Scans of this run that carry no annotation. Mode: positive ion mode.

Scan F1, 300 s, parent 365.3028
* 123.1636[26]
* 135.1601[24]
* 173.1496[25]
* 179.1572[20]
* 213.1584[29]
* 233.1346[38]
* 306.0861[29]
* 319.2840[50]
* 323.8014[20]
* 347.3909[100]

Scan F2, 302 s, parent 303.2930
* 240.2712[19]
* 241.3018[52]
* 242.2945[100]

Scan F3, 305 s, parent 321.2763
* 97.0872[13]
* 121.1572[10]
* 147.0849[9]
* 177.1509[7]
* 195.0368[12]
* 224.1585[26]
* 263.1568[13]
* 285.2947[13]
* 303.2163[100]
* 303.8877[9]

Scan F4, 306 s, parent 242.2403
* 110.9776[1]
* 149.8872[1]
* 152.1470[1]
* 184.1787[1]
* 192.0285[1]
* 227.9303[1]
* 242.2397[100]

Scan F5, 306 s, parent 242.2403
* 142.0835[4]
* 156.1020[10]
* 157.0393[3]
* 170.1841[6]
* 184.1341[14]
* 206.2231[23]
* 207.2616[23]
* 214.2138[8]
* 224.0830[7]
* 225.2177[100]

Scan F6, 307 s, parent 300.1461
* 98.9493[1]
* 168.8029[1]
* 213.1527[1]
* 240.2296[3]
* 270.8777[1]
* 282.2445[1]
* 300.1462[100]

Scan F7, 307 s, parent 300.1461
* 137.1186[10]
* 168.1886[17]
* 199.1799[37]
* 254.3208[7]
* 263.1070[24]
* 281.1715[49]
* 282.2724[100]
* 283.2095[24]

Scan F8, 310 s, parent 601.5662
* 301.3621[88]
* 517.1737[30]
* 519.0847[23]
* 520.1298[36]
* 524.5095[21]
* 533.0004[75]
* 541.2468[77]
* 579.2834[38]
* 583.5227[31]
* 584.5267[100]

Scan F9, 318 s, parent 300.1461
* 100.0917[1]
* 115.0254[1]
* 155.1708[1]
* 166.8847[1]
* 185.0413[1]
* 198.8711[1]
* 203.9616[1]
* 300.1459[100]

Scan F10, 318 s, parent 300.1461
* 70.0752[2]
* 72.0902[8]
* 95.0883[10]
* 99.0908[10]
* 133.9092[2]
* 185.0923[7]
* 199.1593[7]
* 222.1730[4]
* 269.2456[36]
* 283.2201[100]

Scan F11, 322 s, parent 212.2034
* 57.0731[14]
* 128.9339[7]
* 136.0743[77]
* 140.1844[41]
* 142.1261[49]
* 152.1223[100]

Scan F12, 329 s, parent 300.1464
* 131.9551[1]
* 208.7613[1]
* 222.9317[1]
* 268.2627[1]
* 282.2484[1]
* 300.1459[100]

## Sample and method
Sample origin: Homo sapiens
Acquired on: LTQ Orbitrap Velos
Study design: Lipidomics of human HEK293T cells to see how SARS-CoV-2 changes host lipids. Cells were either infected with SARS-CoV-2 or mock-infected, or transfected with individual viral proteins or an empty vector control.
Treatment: viral protein NSP5 plasmid
Material: cells
Time: 48 h
Strain: HEK293T
Dataset: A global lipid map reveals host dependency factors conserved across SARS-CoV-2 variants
